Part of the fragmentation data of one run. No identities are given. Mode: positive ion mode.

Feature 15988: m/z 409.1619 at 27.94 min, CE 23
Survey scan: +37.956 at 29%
202.066=22,215.879=12,275.277=14,363.196=13,409.162=100

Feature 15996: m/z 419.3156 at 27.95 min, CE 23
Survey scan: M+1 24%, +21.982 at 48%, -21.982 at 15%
64.949=86,82.948=83,88.978=100,102.976=81,113.986=93,149.981=85,292.994=85

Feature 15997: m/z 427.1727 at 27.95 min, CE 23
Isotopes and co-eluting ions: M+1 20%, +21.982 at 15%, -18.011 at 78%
119.121=8,231.940=8,251.202=9,427.172=100

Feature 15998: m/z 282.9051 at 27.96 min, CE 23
50.021=87,72.093=100,163.837=88

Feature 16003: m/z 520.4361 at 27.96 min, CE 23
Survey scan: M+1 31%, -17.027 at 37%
99.120=91,103.970=94,182.814=97,260.064=95,357.881=99,389.200=100

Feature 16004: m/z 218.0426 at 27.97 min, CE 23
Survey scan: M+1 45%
152.131=12,202.066=22,218.043=100

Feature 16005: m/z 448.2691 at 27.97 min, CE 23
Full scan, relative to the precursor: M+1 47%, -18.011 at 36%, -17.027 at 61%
66.067=96,73.015=90,138.984=90,306.020=90,423.050=100

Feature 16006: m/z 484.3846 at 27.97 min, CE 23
84.974=91,87.920=80,203.071=100,242.036=87,397.433=92

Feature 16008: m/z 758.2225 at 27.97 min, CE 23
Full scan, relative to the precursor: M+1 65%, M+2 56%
149.045=14,167.056=11,239.095=16,281.051=32,299.062=100,355.069=39,359.028=33,415.037=39,429.089=56,503.107=58

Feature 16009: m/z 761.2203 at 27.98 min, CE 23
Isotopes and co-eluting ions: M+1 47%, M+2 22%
107.967=13,184.073=100,281.051=15,299.062=23,300.062=20,301.061=14,430.089=15,432.088=15,506.107=15,618.226=11

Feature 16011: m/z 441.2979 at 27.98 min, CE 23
82.008=6,237.059=7,367.022=7,368.654=8,386.289=6,441.297=100

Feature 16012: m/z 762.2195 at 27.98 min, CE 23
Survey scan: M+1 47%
178.891=27,184.074=100,202.089=62,276.713=26,327.392=30,335.119=29,577.520=41,598.633=33,663.851=34

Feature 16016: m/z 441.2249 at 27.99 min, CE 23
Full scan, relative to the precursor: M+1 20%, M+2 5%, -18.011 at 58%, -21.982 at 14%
75.921=3,89.942=3,149.156=3,212.929=3,282.869=3,285.967=3,332.190=3,335.320=3,358.133=3,441.225=100

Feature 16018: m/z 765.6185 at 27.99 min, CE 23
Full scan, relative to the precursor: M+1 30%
132.985=12,177.910=14,184.073=100,202.089=21,366.900=14,524.402=14,765.618=24

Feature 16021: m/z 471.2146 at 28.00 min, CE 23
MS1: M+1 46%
77.035=15,155.099=16,162.976=15,195.075=13,203.965=17,366.867=15,404.352=15,471.213=100

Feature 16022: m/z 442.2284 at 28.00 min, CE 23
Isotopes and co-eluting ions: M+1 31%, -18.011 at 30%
109.072=11,202.066=19,249.841=10,304.806=11,442.228=100

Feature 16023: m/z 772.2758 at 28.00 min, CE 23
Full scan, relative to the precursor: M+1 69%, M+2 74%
169.938=58,184.073=100,600.002=64,645.205=65,653.865=66,717.572=68

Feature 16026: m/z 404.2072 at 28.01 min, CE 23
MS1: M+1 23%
88.978=69,135.857=54,190.200=57,202.066=100,389.137=64

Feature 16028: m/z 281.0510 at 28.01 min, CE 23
51.060=62,88.978=66,235.260=51,281.051=100

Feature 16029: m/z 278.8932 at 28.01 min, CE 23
54.052=76,79.005=78,149.023=100,183.185=81

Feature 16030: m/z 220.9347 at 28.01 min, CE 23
57.384=29,60.586=28,74.020=33,90.977=100,94.638=32,116.768=32,164.593=30,176.419=34,202.589=31,203.416=33

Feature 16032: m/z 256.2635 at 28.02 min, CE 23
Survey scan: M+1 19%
202.066=1,256.263=100

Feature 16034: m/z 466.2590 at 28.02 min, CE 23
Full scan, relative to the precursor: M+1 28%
65.958=89,131.042=86,162.891=94,165.059=91,182.972=96,201.905=87,229.955=87,275.328=85,367.674=100,376.954=93

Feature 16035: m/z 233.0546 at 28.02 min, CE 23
88.978=9,93.031=9,233.054=100

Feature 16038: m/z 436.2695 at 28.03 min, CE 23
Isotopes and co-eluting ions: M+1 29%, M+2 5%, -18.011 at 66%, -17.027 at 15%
67.978=85,88.978=100,90.925=81,207.844=91,286.271=100

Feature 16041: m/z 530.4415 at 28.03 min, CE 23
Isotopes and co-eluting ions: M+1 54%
62.887=67,79.910=75,98.868=89,104.973=85,128.069=100

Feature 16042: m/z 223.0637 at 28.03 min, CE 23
52.264=17,68.299=16,71.571=18,75.153=19,78.331=17,86.707=16,101.602=17,132.483=16,134.130=18,223.064=100

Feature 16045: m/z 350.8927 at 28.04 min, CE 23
90.977=100,202.066=96,220.935=55,282.904=65,321.020=55

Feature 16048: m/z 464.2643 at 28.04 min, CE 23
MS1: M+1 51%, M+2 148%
50.029=78,68.963=81,112.905=75,113.954=92,138.861=72,170.157=100,238.011=72,278.308=83,286.196=82

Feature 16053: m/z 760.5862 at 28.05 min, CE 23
184.073=39,281.052=45,299.061=100,301.059=68,359.029=45,417.036=48,429.090=58,430.090=50,431.087=67,505.107=47

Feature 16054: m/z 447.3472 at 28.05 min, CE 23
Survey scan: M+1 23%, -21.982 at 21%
69.083=47,184.825=53,211.076=47,213.897=57,221.181=44,241.123=47,349.261=48,429.145=100

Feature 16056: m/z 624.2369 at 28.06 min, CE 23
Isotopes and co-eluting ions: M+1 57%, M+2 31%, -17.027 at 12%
126.965=60,202.089=100,246.125=51,246.931=50,334.006=56,342.956=51,401.305=49,427.126=50,443.683=52,511.130=61

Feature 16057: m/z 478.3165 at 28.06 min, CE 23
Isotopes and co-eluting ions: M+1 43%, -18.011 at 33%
76.893=92,88.978=100,94.011=88,215.271=97,328.053=89,472.113=94

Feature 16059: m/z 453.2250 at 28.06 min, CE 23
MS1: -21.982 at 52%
63.979=22,96.083=24,154.900=26,185.085=25,267.848=24,329.969=29,403.806=29,453.224=100

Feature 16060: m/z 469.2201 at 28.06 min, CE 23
60.017=28,80.929=27,133.131=26,139.038=22,164.978=32,202.089=56,456.792=28,469.222=100

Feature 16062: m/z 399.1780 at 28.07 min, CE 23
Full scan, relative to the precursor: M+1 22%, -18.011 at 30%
123.998=2,333.878=1,343.319=2,399.178=100

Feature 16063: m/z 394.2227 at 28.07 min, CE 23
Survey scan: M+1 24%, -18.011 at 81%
55.927=97,65.908=95,81.871=92,99.961=87,102.935=100,118.108=89,143.057=97,195.194=85,197.985=98

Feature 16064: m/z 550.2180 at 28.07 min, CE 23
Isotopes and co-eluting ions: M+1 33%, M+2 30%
100.818=88,174.353=86,202.712=100,233.150=91,262.562=83,283.539=96,310.206=83,464.508=87

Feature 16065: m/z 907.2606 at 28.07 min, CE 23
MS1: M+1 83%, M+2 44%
104.999=87,346.203=100,364.733=87,399.912=95,408.410=90,432.439=95,691.444=99,817.878=86

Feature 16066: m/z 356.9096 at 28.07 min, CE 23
109.077=90,162.869=81,235.806=100

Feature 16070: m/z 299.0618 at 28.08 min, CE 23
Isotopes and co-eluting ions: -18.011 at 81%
71.063=48,73.069=58,109.082=53,132.097=53,219.217=53,225.128=73,227.903=54,299.062=100

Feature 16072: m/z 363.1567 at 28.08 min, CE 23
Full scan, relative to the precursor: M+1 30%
158.808=21,233.054=30,234.244=21,307.113=22,316.934=21,363.156=100

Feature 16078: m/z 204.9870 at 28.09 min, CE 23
55.997=13,123.163=11,200.911=10,204.987=100

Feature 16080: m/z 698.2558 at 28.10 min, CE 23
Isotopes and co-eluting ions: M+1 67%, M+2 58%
88.978=37,140.029=42,221.085=64,239.095=100,295.103=83,304.740=38,369.121=80,382.205=40,545.035=39

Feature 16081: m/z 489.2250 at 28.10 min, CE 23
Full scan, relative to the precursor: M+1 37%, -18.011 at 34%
53.012=7,84.073=8,84.872=7,202.089=13,312.889=7,344.725=7,379.356=7,402.675=7,405.136=7,489.225=100

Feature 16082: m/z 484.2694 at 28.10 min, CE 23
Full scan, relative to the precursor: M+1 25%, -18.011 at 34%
158.905=66,202.066=99,231.214=53,298.747=56,397.996=55,484.276=100

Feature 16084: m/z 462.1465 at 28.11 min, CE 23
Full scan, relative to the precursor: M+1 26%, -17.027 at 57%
61.933=82,61.951=81,85.994=80,105.878=89,357.969=96,434.851=100

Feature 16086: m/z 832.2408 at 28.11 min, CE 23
221.084=18,239.095=21,268.726=9,281.051=11,299.061=41,355.070=100,415.037=16,419.323=9,429.089=16,503.109=10

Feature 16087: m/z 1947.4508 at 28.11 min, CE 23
158.237=79,160.628=81,240.802=77,261.111=79,405.564=89,703.617=100,1683.301=85

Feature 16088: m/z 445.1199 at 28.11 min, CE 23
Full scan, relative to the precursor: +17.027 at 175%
157.182=64,180.902=61,202.066=89,225.084=61,359.027=100,387.254=58

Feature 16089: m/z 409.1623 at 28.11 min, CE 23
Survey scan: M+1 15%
82.907=15,99.854=14,202.089=27,409.162=100

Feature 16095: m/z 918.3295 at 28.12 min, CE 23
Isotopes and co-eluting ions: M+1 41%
150.069=52,172.031=49,252.842=62,308.909=50,322.349=51,325.112=100,386.924=50,430.848=63,734.666=56,869.060=70

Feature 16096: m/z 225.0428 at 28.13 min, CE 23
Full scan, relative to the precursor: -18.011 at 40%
58.021=19,89.088=17,107.981=18,155.090=20,174.136=18,210.250=19,225.043=100

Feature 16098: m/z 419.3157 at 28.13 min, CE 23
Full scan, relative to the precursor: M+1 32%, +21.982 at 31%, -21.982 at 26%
51.780=75,56.687=77,58.409=87,67.020=88,192.229=77,279.546=94,368.129=100

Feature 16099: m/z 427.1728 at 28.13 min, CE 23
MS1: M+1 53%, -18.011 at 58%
57.047=10,73.061=11,91.010=10,236.155=11,427.172=100

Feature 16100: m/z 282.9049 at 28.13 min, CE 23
51.061=68,52.050=61,145.856=67,175.980=65,202.066=100,252.748=59

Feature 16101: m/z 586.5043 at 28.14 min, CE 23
65.479=79,92.758=73,125.123=65,161.203=69,161.537=72,184.159=78,205.658=66,231.688=100,287.609=63

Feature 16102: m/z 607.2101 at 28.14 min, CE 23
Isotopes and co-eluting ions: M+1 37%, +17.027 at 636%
96.094=47,99.904=49,202.066=100,202.089=92,551.338=57,583.158=55

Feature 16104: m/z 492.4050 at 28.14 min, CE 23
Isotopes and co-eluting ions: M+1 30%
88.978=58,99.877=63,100.122=58,112.846=64,121.087=54,184.225=62,202.066=100,224.838=62,487.402=67

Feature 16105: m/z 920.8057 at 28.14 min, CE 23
202.089=100,231.827=59,232.194=56,269.094=66,401.034=51,472.787=62,728.455=59

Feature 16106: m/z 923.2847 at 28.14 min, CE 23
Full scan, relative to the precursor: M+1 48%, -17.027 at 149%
333.746=9,337.818=9,742.194=10,923.287=100

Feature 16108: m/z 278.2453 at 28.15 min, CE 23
88.978=100,168.080=74,170.872=68,199.217=64,278.245=86

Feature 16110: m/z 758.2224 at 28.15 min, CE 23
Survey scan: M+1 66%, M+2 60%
221.084=17,225.043=12,239.095=20,281.051=27,299.062=100,355.070=37,359.028=33,415.036=36,429.089=60,503.108=51

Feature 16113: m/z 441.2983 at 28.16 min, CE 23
105.883=25,105.983=27,202.066=45,441.297=100

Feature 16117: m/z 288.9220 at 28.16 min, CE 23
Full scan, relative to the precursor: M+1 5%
52.809=37,90.977=100,99.236=33,140.671=37,155.802=33,220.934=87,221.379=33

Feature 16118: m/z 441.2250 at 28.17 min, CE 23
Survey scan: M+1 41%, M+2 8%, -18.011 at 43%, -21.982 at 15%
68.977=4,86.031=4,91.037=5,101.873=4,441.224=100

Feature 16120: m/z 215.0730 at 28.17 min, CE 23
52.047=37,58.072=25,131.980=27,143.924=29,186.923=48,199.855=28,204.933=36,215.073=100

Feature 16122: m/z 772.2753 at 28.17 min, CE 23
136.903=51,202.089=100,221.085=58,239.095=63,283.940=50,321.312=51,322.799=51,337.183=49,384.945=52,724.513=56

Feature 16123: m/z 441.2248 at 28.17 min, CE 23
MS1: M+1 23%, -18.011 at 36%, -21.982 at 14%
59.592=87,63.641=98,74.502=92,76.707=82,97.082=83,107.533=86,159.490=92,188.444=85,279.227=100,290.414=82

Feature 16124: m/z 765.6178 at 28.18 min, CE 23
80.948=73,88.978=66,184.074=100,375.133=67,707.537=62

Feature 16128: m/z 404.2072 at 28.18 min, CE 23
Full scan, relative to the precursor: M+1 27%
71.941=98,78.922=97,103.977=86,136.062=96,168.071=100,170.821=100,192.054=95,197.880=95,204.858=91

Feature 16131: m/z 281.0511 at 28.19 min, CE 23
68.035=53,88.978=67,119.053=46,243.136=50,281.052=100

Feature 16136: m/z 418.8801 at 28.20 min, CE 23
67.833=80,69.916=94,82.724=80,92.599=93,113.241=84,125.280=87,126.200=93,128.208=96,193.758=82,334.844=100

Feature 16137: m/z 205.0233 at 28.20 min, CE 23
88.978=10,116.998=9,205.023=100

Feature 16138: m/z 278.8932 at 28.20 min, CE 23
56.372=61,56.639=66,57.658=56,64.497=55,101.802=63,115.197=62,153.616=78,197.550=58,202.066=100,202.670=73

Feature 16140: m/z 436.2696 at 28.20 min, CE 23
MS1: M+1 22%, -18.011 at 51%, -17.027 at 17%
53.439=72,54.394=100,54.943=91,63.508=77,83.743=79,118.316=87,125.511=80,410.655=88

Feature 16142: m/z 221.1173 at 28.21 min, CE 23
51.016=11,90.977=28,218.945=10,221.117=100

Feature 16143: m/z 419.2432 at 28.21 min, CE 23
51.807=83,58.502=83,72.740=65,82.847=69,88.978=100,91.087=73,97.202=73,108.434=72,166.683=81,235.621=87

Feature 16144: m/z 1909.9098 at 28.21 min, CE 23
203.070=94,339.551=93,371.045=88,386.277=82,425.789=85,784.027=89,814.855=84,930.658=94,1103.958=100,1134.094=100

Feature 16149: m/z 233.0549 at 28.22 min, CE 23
69.995=11,88.978=17,135.051=13,184.847=11,233.054=100

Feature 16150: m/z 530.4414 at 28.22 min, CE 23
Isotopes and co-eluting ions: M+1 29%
65.967=46,102.866=47,192.172=52,202.089=100,203.070=46,234.059=53,349.683=62

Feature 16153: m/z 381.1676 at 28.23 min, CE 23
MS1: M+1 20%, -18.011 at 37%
56.242=7,64.636=6,68.184=6,68.288=6,68.682=7,132.119=7,164.215=6,187.587=6,277.546=6,381.167=100

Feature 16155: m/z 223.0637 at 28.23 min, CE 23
138.164=19,221.282=19,223.064=100

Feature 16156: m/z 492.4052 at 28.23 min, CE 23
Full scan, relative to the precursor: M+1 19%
56.069=96,129.838=87,402.936=100,424.719=100

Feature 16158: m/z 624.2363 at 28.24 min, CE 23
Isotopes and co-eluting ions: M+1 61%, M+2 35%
282.991=83,285.034=82,293.332=82,314.928=80,369.120=100,612.075=85

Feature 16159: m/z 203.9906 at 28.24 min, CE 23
86.079=13,88.978=17,100.877=15,103.103=13,189.009=14,203.991=100

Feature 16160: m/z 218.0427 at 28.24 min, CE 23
71.103=22,82.069=27,86.873=25,119.127=22,168.895=23,218.043=100

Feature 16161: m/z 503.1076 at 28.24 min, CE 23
167.055=20,279.701=21,281.050=25,294.100=21,299.062=100,311.333=19,351.949=20,415.037=84

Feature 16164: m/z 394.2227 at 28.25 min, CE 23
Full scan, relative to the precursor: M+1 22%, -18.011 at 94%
61.977=96,68.022=100,165.056=92,303.684=83

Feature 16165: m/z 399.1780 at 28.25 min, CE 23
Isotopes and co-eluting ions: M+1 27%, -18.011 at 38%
57.231=2,64.805=2,66.200=2,72.167=2,82.607=2,107.380=2,122.200=2,210.931=2,252.729=2,399.178=100

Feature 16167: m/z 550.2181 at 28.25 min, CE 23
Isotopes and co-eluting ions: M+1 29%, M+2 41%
88.867=71,98.047=77,226.867=100,331.249=81,386.829=82,523.187=94

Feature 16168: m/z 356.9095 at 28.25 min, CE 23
79.355=89,114.981=100,135.104=94,238.417=85,259.672=88

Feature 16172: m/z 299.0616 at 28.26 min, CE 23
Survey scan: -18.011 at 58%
56.081=58,90.998=57,167.863=56,181.923=74,227.776=69,281.298=56,299.062=100

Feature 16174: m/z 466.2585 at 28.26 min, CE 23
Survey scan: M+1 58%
50.957=85,174.016=76,296.251=92,301.866=100,449.174=83

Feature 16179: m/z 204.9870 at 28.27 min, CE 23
52.051=11,161.076=10,204.987=100

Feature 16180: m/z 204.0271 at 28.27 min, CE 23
69.052=10,87.982=10,139.011=10,140.971=12,204.027=100

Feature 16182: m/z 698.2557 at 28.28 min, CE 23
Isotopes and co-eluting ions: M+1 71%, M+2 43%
105.900=37,133.111=40,221.084=56,239.094=48,256.152=41,280.283=37,295.103=75,350.909=42,369.121=100,506.416=39

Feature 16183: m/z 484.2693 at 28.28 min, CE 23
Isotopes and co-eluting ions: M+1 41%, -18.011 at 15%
70.992=100,75.874=94,197.191=97,208.031=86,394.703=98

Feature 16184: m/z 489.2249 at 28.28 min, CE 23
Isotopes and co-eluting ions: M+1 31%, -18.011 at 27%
56.450=8,66.984=8,213.450=9,223.560=9,230.674=8,489.224=100

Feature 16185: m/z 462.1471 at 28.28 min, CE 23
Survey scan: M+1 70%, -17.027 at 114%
123.836=51,178.909=45,202.066=100,387.820=51,396.825=44

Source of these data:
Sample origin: Homo sapiens
Instrument: Thermo Orbitrap Exploris 240
Run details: treatment: HCMV infection (TB40/E-GFP); material: cultured fibroblast cells; time: 72 hours post infection; strain: HFF-hTERT fibroblasts; chromatography: Reversed phase; Phenomenex Kinetex C18 (100 x 2.1mm,2.6um); sample source: Primary human fibroblast cells (HFF)
Project: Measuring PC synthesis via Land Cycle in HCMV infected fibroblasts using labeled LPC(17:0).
